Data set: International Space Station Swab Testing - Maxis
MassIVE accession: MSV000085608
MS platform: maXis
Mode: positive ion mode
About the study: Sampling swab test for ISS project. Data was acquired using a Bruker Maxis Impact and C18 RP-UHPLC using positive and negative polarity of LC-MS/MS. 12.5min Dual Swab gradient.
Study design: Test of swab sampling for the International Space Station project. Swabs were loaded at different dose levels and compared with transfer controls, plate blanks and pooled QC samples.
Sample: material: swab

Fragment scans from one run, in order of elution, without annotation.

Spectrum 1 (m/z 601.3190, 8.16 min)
179.0702 15
259.0372 19
315.1011 44
316.1049 5
471.1813 11
499.2475 16
527.2449 20
528.2448 5
545.2565 17
601.3187 100

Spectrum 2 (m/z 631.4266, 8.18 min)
145.1019 1
149.0621 1
223.0331 1
297.0255 1
337.1088 2
365.1517 1
628.4105 2
629.4021 2
629.4692 3
631.4270 100

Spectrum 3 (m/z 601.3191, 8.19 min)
179.0700 16
259.0371 21
315.1007 46
316.1046 6
471.1808 11
499.2498 15
501.2635 6
527.2445 19
545.2551 15
601.3184 100

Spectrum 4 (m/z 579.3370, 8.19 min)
162.9813 9
180.9916 52
216.9920 10
219.0079 10
235.0031 35
237.0551 9
244.9874 21
262.9981 100
264.0013 10
319.0616 14

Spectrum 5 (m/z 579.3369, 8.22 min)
162.9814 11
180.9919 57
216.9921 12
219.0078 10
235.0031 38
237.0547 9
244.9875 24
262.9981 100
264.0021 9
319.0614 14

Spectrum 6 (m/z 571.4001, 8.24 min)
115.0777 49
117.0929 12
311.1848 13
337.1065 12
387.2392 19
389.2547 10
445.2821 14
447.3034 8
503.3172 8
569.4088 100

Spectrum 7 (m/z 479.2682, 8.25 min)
153.0985 5
221.1199 7
337.1134 5
367.1342 6
423.2074 48
424.2075 11
425.2038 9
443.3662 7
477.3140 10
479.2662 100

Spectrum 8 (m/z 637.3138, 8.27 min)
147.1182 8
337.0284 39
393.0908 36
394.0931 7
469.1224 10
525.1868 38
526.1878 13
581.2495 100
582.2522 32
637.3120 31

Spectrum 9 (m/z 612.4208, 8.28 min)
117.0928 2
159.1187 1
175.1358 1
337.1090 1
393.3554 1
394.3597 1
411.3659 2
429.3841 1
609.4070 1
612.4202 100

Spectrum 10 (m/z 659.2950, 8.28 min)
135.1250 8
156.1021 7
315.1031 10
337.1114 7
601.3185 31
602.3240 7
656.4779 8
657.4033 7
657.4662 28
659.2975 100

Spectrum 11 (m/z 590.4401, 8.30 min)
87.0467 39
99.0822 40
108.0883 29
117.0933 100
143.0348 34
157.1240 42
175.1341 65
379.2167 50
397.2230 65
533.2572 35

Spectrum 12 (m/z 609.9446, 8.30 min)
117.0930 86
157.1051 38
175.1352 71
283.2661 93
337.1068 76
389.2531 51
393.3553 65
411.3683 100
447.2965 40
607.4242 52
